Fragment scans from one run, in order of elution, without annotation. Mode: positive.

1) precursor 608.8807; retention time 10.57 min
129.9870 (I=0.127), 135.0037 (I=0.123), 159.9699 (I=0.127), 200.9526 (I=1.000), 210.0121 (I=0.083), 226.9498 (I=0.143), 227.9493 (I=0.089), 265.9539 (I=0.095), 266.9609 (I=0.089), 276.9375 (I=0.099), 295.1548 (I=0.111), 321.8686 (I=0.081), 335.0035 (I=0.087), 336.9243 (I=0.156), 336.9624 (I=0.081), 354.1863 (I=0.093), 393.2655 (I=0.127), 439.1891 (I=0.083), 473.8293 (I=0.091), 486.5018 (I=0.133), 606.3786 (I=0.083), 607.3672 (I=0.117)

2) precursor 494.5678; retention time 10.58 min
128.9566 (I=0.136), 183.0786 (I=0.144), 200.9577 (I=0.149), 219.1038 (I=0.113), 226.9545 (I=0.301), 243.9534 (I=0.113), 278.2107 (I=0.167), 303.1437 (I=0.141), 355.1382 (I=0.099), 357.1363 (I=0.102), 362.8038 (I=0.149), 363.8052 (I=0.217), 425.0864 (I=0.107), 427.1651 (I=0.147), 429.2530 (I=0.105), 455.1510 (I=0.175), 466.8073 (I=0.134), 472.7902 (I=0.113), 487.8284 (I=0.126), 489.7908 (I=0.115), 491.4306 (I=0.115), 494.5648 (I=1.000)

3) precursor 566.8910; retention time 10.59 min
90.9766 (I=0.067), 138.1292 (I=0.069), 150.1278 (I=0.082), 158.9643 (I=0.599), 159.9667 (I=0.088), 203.0988 (I=0.075), 226.9520 (I=1.000), 227.9515 (I=0.074), 235.1283 (I=0.085), 255.1221 (I=0.072), 271.1258 (I=0.080), 279.1106 (I=0.079), 301.1438 (I=0.067), 301.2060 (I=0.093), 362.9283 (I=0.080), 410.1725 (I=0.069), 411.2655 (I=0.096), 427.2632 (I=0.114), 434.8949 (I=0.067), 509.1904 (I=0.075), 525.2164 (I=0.067), 564.6144 (I=0.083)

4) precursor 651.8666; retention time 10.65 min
90.9743 (I=0.115), 98.0644 (I=0.117), 124.0495 (I=0.109), 158.9632 (I=0.094), 161.1012 (I=0.109), 174.9424 (I=0.121), 175.9531 (I=0.188), 200.9425 (I=0.086), 226.9514 (I=1.000), 242.9317 (I=0.092), 242.9645 (I=0.096), 243.9428 (I=0.248), 244.9250 (I=0.090), 299.0085 (I=0.094), 310.9231 (I=0.113), 364.8667 (I=0.115), 379.9322 (I=0.106), 394.8988 (I=0.102), 404.9158 (I=0.111), 430.8436 (I=0.088), 473.8265 (I=0.129), 649.3746 (I=0.092)

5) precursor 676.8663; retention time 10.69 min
103.0134 (I=0.124), 158.9647 (I=0.200), 179.1120 (I=0.113), 200.9534 (I=1.000), 201.0393 (I=0.156), 226.9515 (I=0.281), 227.9548 (I=0.122), 228.9537 (I=0.170), 235.1288 (I=0.115), 236.1614 (I=0.133), 243.9375 (I=0.145), 265.9655 (I=0.147), 269.9409 (I=0.115), 270.9817 (I=0.120), 336.9308 (I=0.223), 337.9193 (I=0.120), 371.2560 (I=0.115), 373.9527 (I=0.159), 390.3028 (I=0.124), 390.8456 (I=0.124), 393.1782 (I=0.136), 539.4070 (I=0.120)

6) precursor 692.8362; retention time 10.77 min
129.9873 (I=0.164), 158.9639 (I=0.167), 174.9395 (I=0.233), 185.0472 (I=0.154), 200.9538 (I=0.472), 216.9198 (I=0.541), 218.9305 (I=0.173), 226.1564 (I=0.160), 226.9533 (I=1.000), 268.9682 (I=0.157), 270.9760 (I=0.170), 287.1044 (I=0.167), 294.9402 (I=0.255), 296.9394 (I=0.151), 337.0142 (I=0.198), 345.1404 (I=0.151), 354.9140 (I=0.179), 393.3137 (I=0.151), 394.8940 (I=0.182), 421.9150 (I=0.189), 558.4949 (I=0.176), 570.8757 (I=0.230)

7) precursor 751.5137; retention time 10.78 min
200.9545 (I=0.235), 221.1135 (I=0.349), 222.1177 (I=0.119), 226.9526 (I=0.207), 239.1328 (I=0.146), 245.1168 (I=1.000), 246.1251 (I=0.209), 294.9479 (I=0.116), 349.2027 (I=0.965), 350.1979 (I=0.207), 393.2915 (I=0.214), 403.2847 (I=0.819), 404.2855 (I=0.221), 411.8943 (I=0.142), 419.1559 (I=0.140), 422.9333 (I=0.130), 464.8684 (I=0.119), 467.2831 (I=0.126), 478.8429 (I=0.135), 531.8865 (I=0.128), 553.3757 (I=0.179), 749.5358 (I=0.133)

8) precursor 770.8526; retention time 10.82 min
136.0118 (I=0.079), 158.9641 (I=0.212), 200.9518 (I=0.064), 226.9521 (I=1.000), 227.9583 (I=0.192), 228.9556 (I=0.137), 294.9419 (I=0.253), 310.9173 (I=0.056), 329.1944 (I=0.063), 362.9293 (I=0.375), 369.1826 (I=0.056), 383.8985 (I=0.055), 430.9198 (I=0.153), 431.9161 (I=0.056), 437.1990 (I=0.054), 456.8649 (I=0.059), 500.8427 (I=0.062), 571.8799 (I=0.055), 634.8915 (I=0.064), 645.3191 (I=0.070), 673.5431 (I=0.062), 713.5473 (I=0.063)

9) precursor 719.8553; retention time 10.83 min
140.9579 (I=0.137), 158.9703 (I=0.125), 174.9318 (I=0.130), 180.9499 (I=0.140), 200.9576 (I=0.155), 226.9502 (I=1.000), 243.9439 (I=0.277), 299.0971 (I=0.135), 311.9358 (I=0.122), 315.9167 (I=0.125), 349.2010 (I=0.165), 352.9037 (I=0.170), 367.0323 (I=0.130), 378.9222 (I=0.130), 420.8799 (I=0.130), 440.2127 (I=0.145), 451.9142 (I=0.135), 540.9374 (I=0.214), 569.5027 (I=0.167), 596.9053 (I=0.132), 615.8507 (I=0.125), 654.4665 (I=0.127)

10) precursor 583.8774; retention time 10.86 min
107.9662 (I=0.189), 109.1024 (I=0.133), 123.0395 (I=0.151), 135.0003 (I=0.180), 156.9488 (I=0.160), 158.9643 (I=0.299), 162.0205 (I=0.163), 174.9386 (I=0.246), 176.9377 (I=0.166), 215.1014 (I=0.130), 226.9526 (I=0.408), 242.9414 (I=0.154), 243.9431 (I=1.000), 255.0211 (I=0.157), 294.9363 (I=0.133), 298.2953 (I=0.157), 313.1949 (I=0.166), 361.0853 (I=0.163), 371.1840 (I=0.154), 470.0382 (I=0.192), 515.3763 (I=0.175), 581.4418 (I=0.157)

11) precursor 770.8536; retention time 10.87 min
90.9786 (I=0.080), 150.1293 (I=0.069), 158.9630 (I=0.080), 184.0790 (I=0.072), 193.0807 (I=0.087), 226.9522 (I=1.000), 234.0044 (I=0.084), 237.1476 (I=0.077), 293.1649 (I=0.077), 294.9430 (I=0.092), 362.9261 (I=0.459), 363.2134 (I=0.070), 373.3493 (I=0.074), 378.2373 (I=0.085), 414.8499 (I=0.081), 417.2977 (I=0.070), 429.1666 (I=0.070), 430.9150 (I=0.348), 434.8749 (I=0.070), 472.9114 (I=0.076), 498.8918 (I=0.077), 533.4407 (I=0.081)

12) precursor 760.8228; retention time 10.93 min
158.9644 (I=0.165), 163.1044 (I=0.177), 184.0795 (I=0.189), 200.9527 (I=0.357), 218.9242 (I=0.207), 226.9513 (I=1.000), 266.9781 (I=0.150), 279.1319 (I=0.171), 285.9426 (I=0.186), 336.9427 (I=0.381), 354.8954 (I=0.483), 362.9209 (I=0.150), 407.2455 (I=0.201), 490.8721 (I=0.261), 495.5615 (I=0.156), 540.0078 (I=0.186), 559.4838 (I=0.165), 593.9337 (I=0.186), 609.8945 (I=0.168), 611.8867 (I=0.180), 621.3999 (I=0.213), 676.8428 (I=0.144)

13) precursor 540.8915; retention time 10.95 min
129.9846 (I=0.122), 135.0082 (I=0.138), 158.9624 (I=0.157), 159.9597 (I=0.119), 200.9520 (I=1.000), 218.9210 (I=0.147), 221.0759 (I=0.116), 224.8857 (I=0.122), 226.9570 (I=0.191), 238.9036 (I=0.154), 239.0974 (I=0.138), 252.8767 (I=0.129), 265.9731 (I=0.132), 267.1233 (I=0.119), 270.9799 (I=0.129), 272.8622 (I=0.129), 311.8328 (I=0.157), 315.1804 (I=0.147), 337.1558 (I=0.160), 347.2502 (I=0.154), 407.2559 (I=0.135), 501.2999 (I=0.151)

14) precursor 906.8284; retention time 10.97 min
129.9902 (I=0.196), 226.9519 (I=1.000), 243.9469 (I=0.137), 245.9809 (I=0.139), 294.9396 (I=0.131), 297.1718 (I=0.126), 307.2285 (I=0.139), 334.9413 (I=0.147), 362.9260 (I=0.335), 395.8901 (I=0.164), 428.9037 (I=0.145), 430.9131 (I=0.753), 431.9119 (I=0.139), 433.9204 (I=0.126), 446.9090 (I=0.126), 498.9003 (I=0.182), 499.9041 (I=0.201), 566.8916 (I=0.687), 634.8768 (I=0.147), 635.8524 (I=0.131), 707.8541 (I=0.156), 863.7742 (I=0.145)

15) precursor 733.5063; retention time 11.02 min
135.0021 (I=0.215), 175.1154 (I=0.141), 175.9592 (I=0.139), 226.9521 (I=0.439), 265.9623 (I=0.215), 294.9438 (I=0.193), 295.7634 (I=0.132), 310.9196 (I=0.149), 329.1354 (I=0.137), 345.2030 (I=1.000), 346.2087 (I=0.151), 362.9359 (I=0.139), 371.2203 (I=0.344), 379.9146 (I=0.154), 401.2628 (I=0.139), 403.2885 (I=0.188), 430.9099 (I=0.137), 444.8592 (I=0.156), 493.2406 (I=0.132), 612.8788 (I=0.139), 624.8101 (I=0.149), 731.4346 (I=0.154)

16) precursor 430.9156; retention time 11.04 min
90.9785 (I=0.125), 150.1304 (I=0.110), 158.9640 (I=1.000), 159.9622 (I=0.093), 160.9226 (I=0.112), 161.0211 (I=0.097), 182.8953 (I=0.110), 203.1727 (I=0.114), 219.1006 (I=0.153), 226.9520 (I=0.164), 227.0006 (I=0.123), 227.9594 (I=0.121), 235.0953 (I=0.140), 235.1350 (I=0.101), 245.0236 (I=0.091), 307.1692 (I=0.088), 311.2883 (I=0.116), 323.1442 (I=0.095), 328.1866 (I=0.099), 362.2578 (I=0.091), 429.2856 (I=0.110), 429.3194 (I=0.177)

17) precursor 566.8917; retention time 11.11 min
158.9641 (I=0.640), 174.9734 (I=0.051), 200.9550 (I=0.051), 226.9512 (I=1.000), 227.9573 (I=0.053), 229.0282 (I=0.063), 251.1551 (I=0.082), 280.1794 (I=0.086), 285.9215 (I=0.060), 294.9396 (I=0.130), 298.3397 (I=0.052), 309.3219 (I=0.059), 335.1857 (I=0.050), 353.2693 (I=0.051), 357.2379 (I=0.070), 362.9365 (I=0.071), 372.1735 (I=0.057), 436.8775 (I=0.063), 447.2713 (I=0.054), 497.3824 (I=0.048), 543.3503 (I=0.117), 564.2891 (I=0.058)

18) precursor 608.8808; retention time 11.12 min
129.9863 (I=0.298), 132.9810 (I=0.152), 135.0083 (I=0.190), 135.0522 (I=0.158), 140.9599 (I=0.172), 158.9629 (I=0.307), 197.9756 (I=0.158), 200.9524 (I=1.000), 220.1183 (I=0.152), 226.9583 (I=0.222), 240.0248 (I=0.202), 252.8769 (I=0.143), 264.9325 (I=0.155), 268.9361 (I=0.155), 268.9629 (I=0.214), 310.9165 (I=0.158), 336.9281 (I=0.301), 379.2481 (I=0.184), 404.9156 (I=0.208), 447.9071 (I=0.175), 514.8925 (I=0.140), 606.5306 (I=0.187)

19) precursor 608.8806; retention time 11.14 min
164.1189 (I=0.184), 174.9307 (I=0.155), 200.9528 (I=0.756), 226.9567 (I=0.198), 254.1530 (I=0.141), 262.1950 (I=0.135), 265.9569 (I=0.273), 266.9632 (I=0.144), 268.9629 (I=0.230), 270.9742 (I=0.388), 308.1913 (I=0.172), 336.9265 (I=1.000), 383.2218 (I=0.155), 393.2760 (I=0.141), 404.9135 (I=0.138), 404.9648 (I=0.135), 405.9147 (I=0.175), 406.9496 (I=0.144), 430.9091 (I=0.307), 447.9110 (I=0.147), 545.4843 (I=0.138), 607.3472 (I=0.149)

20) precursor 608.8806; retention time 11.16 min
175.0337 (I=0.097), 185.8949 (I=0.088), 196.8987 (I=0.082), 197.9753 (I=0.078), 200.9516 (I=1.000), 201.9584 (I=0.134), 221.9703 (I=0.091), 226.9496 (I=0.250), 251.1768 (I=0.106), 260.9596 (I=0.082), 265.9568 (I=0.102), 268.9552 (I=0.082), 270.9795 (I=0.110), 297.2128 (I=0.080), 321.8682 (I=0.078), 335.2325 (I=0.132), 336.9292 (I=0.201), 339.1684 (I=0.084), 387.2851 (I=0.076), 461.2208 (I=0.088), 540.4864 (I=0.136), 576.8809 (I=0.102)

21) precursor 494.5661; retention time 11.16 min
134.9989 (I=0.066), 135.0474 (I=0.043), 156.9435 (I=0.054), 158.9687 (I=0.060), 167.0695 (I=0.066), 172.1207 (I=0.062), 173.0148 (I=0.077), 181.9464 (I=0.045), 205.0406 (I=0.057), 209.1302 (I=0.077), 226.0360 (I=0.071), 226.9555 (I=0.067), 270.3137 (I=0.047), 286.9079 (I=0.045), 307.1412 (I=0.050), 318.7936 (I=0.060), 320.1566 (I=0.055), 335.2143 (I=0.044), 358.1520 (I=0.049), 425.2417 (I=0.061), 476.2664 (I=0.073), 494.5624 (I=1.000)

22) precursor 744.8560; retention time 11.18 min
158.9621 (I=0.297), 193.0806 (I=0.141), 200.9510 (I=1.000), 226.9491 (I=0.258), 243.9392 (I=0.144), 265.9555 (I=0.144), 270.9741 (I=0.471), 294.9393 (I=0.183), 336.9250 (I=0.829), 337.9323 (I=0.270), 362.9294 (I=0.243), 386.8822 (I=0.156), 393.1509 (I=0.144), 404.9146 (I=0.387), 447.9068 (I=0.141), 454.8452 (I=0.183), 472.9094 (I=0.141), 481.1349 (I=0.141), 516.9218 (I=0.153), 643.5943 (I=0.153), 741.1500 (I=0.159), 742.8359 (I=0.141)

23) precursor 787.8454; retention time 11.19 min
158.9570 (I=0.188), 190.9186 (I=0.185), 200.9577 (I=0.169), 226.9509 (I=1.000), 242.9238 (I=0.268), 243.9375 (I=0.198), 244.9739 (I=0.162), 310.9203 (I=0.175), 311.9340 (I=0.182), 320.8695 (I=0.156), 362.9146 (I=0.309), 379.9160 (I=0.252), 418.9659 (I=0.162), 446.9033 (I=0.198), 447.9022 (I=0.277), 448.9309 (I=0.166), 489.9051 (I=0.169), 597.9103 (I=0.185), 599.8731 (I=0.188), 666.8382 (I=0.175), 706.8268 (I=0.166), 719.5031 (I=0.185)

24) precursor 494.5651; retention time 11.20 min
158.9634 (I=0.090), 179.1442 (I=0.083), 200.9549 (I=0.118), 203.9139 (I=0.111), 226.9543 (I=0.079), 270.3170 (I=0.078), 297.0931 (I=0.072), 305.1012 (I=0.078), 310.8182 (I=0.083), 347.1762 (I=0.093), 352.8056 (I=0.088), 354.8195 (I=0.090), 357.1427 (I=0.079), 362.8872 (I=0.078), 374.3612 (I=0.076), 375.2782 (I=0.095), 379.2093 (I=0.076), 409.2141 (I=0.076), 430.2597 (I=0.090), 492.3840 (I=0.074), 492.4503 (I=0.111), 494.5670 (I=1.000)

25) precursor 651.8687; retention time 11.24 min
158.9631 (I=0.290), 174.1302 (I=0.145), 200.9538 (I=0.177), 211.0989 (I=0.152), 222.9660 (I=0.155), 226.9520 (I=1.000), 227.9725 (I=0.242), 242.9113 (I=0.187), 242.9423 (I=0.145), 242.9671 (I=0.219), 243.9384 (I=0.481), 253.0871 (I=0.181), 311.9287 (I=0.177), 315.0443 (I=0.171), 327.1978 (I=0.213), 336.9092 (I=0.148), 337.2015 (I=0.161), 362.9284 (I=0.274), 379.9207 (I=0.158), 380.9649 (I=0.165), 585.8770 (I=0.200), 649.4424 (I=0.148)

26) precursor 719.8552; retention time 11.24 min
151.0740 (I=0.190), 158.9675 (I=0.306), 216.9362 (I=0.226), 226.9521 (I=1.000), 242.9225 (I=0.168), 243.9488 (I=0.278), 301.2079 (I=0.147), 310.8373 (I=0.187), 311.0092 (I=0.153), 311.9330 (I=0.199), 312.9848 (I=0.159), 333.9387 (I=0.159), 347.1965 (I=0.156), 364.9353 (I=0.153), 379.9052 (I=0.156), 386.2347 (I=0.211), 389.8532 (I=0.150), 393.3054 (I=0.174), 398.8877 (I=0.156), 404.9161 (I=0.153), 419.0048 (I=0.156), 420.9053 (I=0.193)

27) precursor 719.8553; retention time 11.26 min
107.9644 (I=0.189), 163.0791 (I=0.238), 174.9504 (I=0.199), 175.1110 (I=0.169), 200.9529 (I=0.222), 208.1080 (I=0.173), 216.9255 (I=0.192), 226.9503 (I=1.000), 227.9551 (I=0.326), 243.9428 (I=0.560), 310.9159 (I=0.189), 311.9279 (I=0.283), 352.8893 (I=0.212), 362.9281 (I=0.244), 379.9169 (I=0.270), 380.9644 (I=0.218), 430.9352 (I=0.218), 492.8586 (I=0.176), 494.5655 (I=0.186), 495.5663 (I=0.195), 540.9080 (I=0.199), 717.8311 (I=0.202)

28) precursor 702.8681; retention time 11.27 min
158.9642 (I=0.108), 178.8169 (I=0.048), 226.9521 (I=1.000), 227.9538 (I=0.036), 228.9534 (I=0.042), 294.9418 (I=0.106), 297.8177 (I=0.047), 308.1822 (I=0.037), 313.0963 (I=0.042), 336.9153 (I=0.036), 362.9315 (I=0.036), 363.9309 (I=0.050), 375.1129 (I=0.038), 404.9146 (I=0.041), 430.9199 (I=0.047), 431.3258 (I=0.036), 494.8385 (I=0.046), 557.4837 (I=0.041), 574.8287 (I=0.037), 587.5137 (I=0.045), 610.2127 (I=0.047), 632.5007 (I=0.042)

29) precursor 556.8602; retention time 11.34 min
132.9976 (I=0.183), 141.9617 (I=0.146), 150.9247 (I=0.117), 158.9645 (I=0.271), 159.9680 (I=0.137), 181.1670 (I=0.123), 198.9773 (I=0.166), 200.9563 (I=0.169), 216.9230 (I=0.269), 218.9179 (I=0.149), 226.9508 (I=1.000), 283.0660 (I=0.154), 284.9173 (I=0.151), 285.0617 (I=0.120), 285.9226 (I=0.140), 295.1594 (I=0.131), 351.0150 (I=0.114), 371.9638 (I=0.174), 403.1316 (I=0.123), 455.3652 (I=0.191), 554.3788 (I=0.443), 554.8618 (I=0.140)

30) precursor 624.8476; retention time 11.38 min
122.0698 (I=0.188), 158.9625 (I=0.266), 177.0591 (I=0.229), 189.0532 (I=0.246), 189.1380 (I=0.154), 200.9524 (I=0.328), 216.9227 (I=0.669), 217.0932 (I=0.181), 217.9444 (I=0.177), 226.9527 (I=1.000), 280.9957 (I=0.171), 300.9249 (I=0.225), 317.1407 (I=0.195), 345.3206 (I=0.188), 357.0795 (I=0.177), 362.9280 (I=0.256), 364.8951 (I=0.259), 369.0811 (I=0.188), 410.8864 (I=0.201), 591.3246 (I=0.174), 602.3123 (I=0.256), 613.1893 (I=0.174)

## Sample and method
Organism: Acropora yongei
Instrument: maXis
Preparation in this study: Coral tissue extracted in 70% methanol, amitriptyline standard added, methanol blanks on 96-well plates; UPLC C18 with maXis Q-TOF, positive ESI, data-dependent MS/MS.
Extract: 70% methanol
Method: C18 UPLC, positive ESI, maXis Q-TOF
Material: coral tissue extract
Data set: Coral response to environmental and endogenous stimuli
